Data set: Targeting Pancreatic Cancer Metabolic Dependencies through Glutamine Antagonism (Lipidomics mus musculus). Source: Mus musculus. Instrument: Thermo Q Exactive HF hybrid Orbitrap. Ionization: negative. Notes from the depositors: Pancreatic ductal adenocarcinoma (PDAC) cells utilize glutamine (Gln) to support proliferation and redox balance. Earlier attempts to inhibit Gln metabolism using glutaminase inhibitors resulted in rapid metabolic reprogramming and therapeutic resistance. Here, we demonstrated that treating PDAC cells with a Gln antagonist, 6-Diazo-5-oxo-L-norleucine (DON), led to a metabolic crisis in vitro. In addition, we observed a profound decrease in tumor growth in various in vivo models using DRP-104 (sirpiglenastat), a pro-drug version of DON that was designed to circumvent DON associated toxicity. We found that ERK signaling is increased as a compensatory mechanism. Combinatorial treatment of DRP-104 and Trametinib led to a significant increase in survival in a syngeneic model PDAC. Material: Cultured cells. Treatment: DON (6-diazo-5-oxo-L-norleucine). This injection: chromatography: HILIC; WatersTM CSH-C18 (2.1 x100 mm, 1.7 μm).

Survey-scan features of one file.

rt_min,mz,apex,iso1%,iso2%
1.37,395.1249,8.7e3,-,-
1.37,634.9335,8.7e3,-,-
1.37,622.9579,7.0e3,-,-
1.41,411.1603,4.2e4,27,-
1.41,553.8756,1.0e4,-,-
1.44,405.1404,1.3e4,-,-
1.44,406.1418,7.5e3,-,-
1.44,413.2449,7.5e3,-,-
1.46,354.9476,2.8e4,-,-
1.46,404.1870,1.4e4,-,-
1.48,397.1083,1.8e4,28,-
1.48,398.8813,1.5e4,-,-
1.48,466.3540,8.1e3,26,-
1.50,455.2558,7.0e3,27,-
1.52,375.1791,8.8e3,22,-
1.55,374.2452,5.8e4,18,-
1.55,378.1537,1.7e4,-,-
1.55,437.2409,1.3e4,22,-
1.55,361.1636,8.3e3,-,-
1.55,420.2509,8.2e3,-,-
1.55,434.2664,7.0e3,-,-
1.55,405.1901,6.0e3,-,-
1.55,464.2769,6.0e3,-,-
1.57,365.1406,2.2e4,21,-
1.57,355.1119,1.4e4,25,32
1.57,417.1028,8.5e3,-,-
1.57,617.2743,6.4e3,-,-
1.57,409.1669,6.1e3,-,-
1.59,382.1309,3.6e4,20,5
1.59,477.2683,2.4e4,28,-
1.59,398.0253,6.5e3,-,-
1.59,394.1231,6.2e3,-,-
1.61,501.1348,1.9e4,31,-
1.61,409.1084,6.5e3,-,-
1.63,593.2740,1.0e4,-,-
1.65,494.3853,9.0e3,39,-
1.65,376.0434,8.4e3,-,-
1.65,532.9256,6.6e3,-,-
1.65,480.3697,6.2e3,-,-
1.68,564.2618,1.4e4,26,-
1.68,561.2872,7.0e3,32,-
1.68,421.1555,6.9e3,-,-
1.70,461.1595,3.8e4,20,-
1.70,569.2738,2.8e4,28,-
1.70,543.1626,2.0e4,31,-
1.70,423.1826,1.5e4,27,-
1.70,529.1468,1.2e4,28,-
1.70,643.2901,1.0e4,32,-
1.70,478.1495,8.7e3,33,-
1.70,447.1439,8.6e3,-,-
1.70,611.1501,8.4e3,33,-
1.70,454.1050,7.7e3,-,-
1.70,519.1178,7.2e3,-,-
1.72,369.1273,5.8e4,16,33
1.72,619.2896,4.1e4,38,9
1.72,431.1181,3.6e4,14,12
1.72,645.3273,2.2e4,35,-
1.72,451.1306,1.0e4,35,39
1.72,431.1274,7.3e3,-,-
1.72,453.1002,7.0e3,-,-
1.72,516.0955,6.2e3,-,-
1.72,535.1031,6.0e3,-,-
1.74,555.2732,2.0e4,33,-
1.76,481.2574,1.8e4,26,-
1.79,595.2897,1.9e4,41,-
1.79,420.3123,6.0e3,-,-
1.81,593.1612,2.4e4,36,7
1.83,428.2442,7.9e3,-,-
1.85,388.1557,3.1e4,30,-
1.85,390.3228,1.4e4,25,-
1.85,382.2754,1.1e4,28,-
1.85,376.3071,7.5e3,-,-
1.85,560.1526,6.2e3,-,-
1.87,475.1749,4.8e4,23,5
1.87,489.1907,4.0e4,21,-
1.87,437.1981,1.3e4,27,-
1.87,492.1653,1.1e4,22,-
1.87,507.2730,1.0e4,-,-
1.87,445.1434,8.4e3,25,-
1.87,423.1611,6.4e3,-,-
1.87,483.1736,6.3e3,-,-
1.87,503.0926,6.1e3,-,-
1.87,423.1526,6.0e3,-,-
1.89,445.1339,4.4e4,19,9
1.89,673.3586,2.9e4,42,-
1.89,557.1782,2.8e4,24,-
1.89,465.1460,1.4e4,20,35
1.89,625.1659,1.3e4,25,-
1.89,639.1816,1.1e4,31,-
1.89,549.1189,8.8e3,52,-
1.89,468.1205,8.6e3,25,41
1.89,533.1337,6.9e3,-,-
1.89,707.1692,6.3e3,-,-
1.89,755.3620,6.0e3,-,-
1.92,467.1158,8.1e3,-,-
1.92,547.1496,6.7e3,31,36
1.92,525.0743,5.9e3,49,48
1.98,381.2799,3.9e4,32,-
1.98,485.2825,1.7e4,49,-
2.00,621.3047,6.6e4,36,-
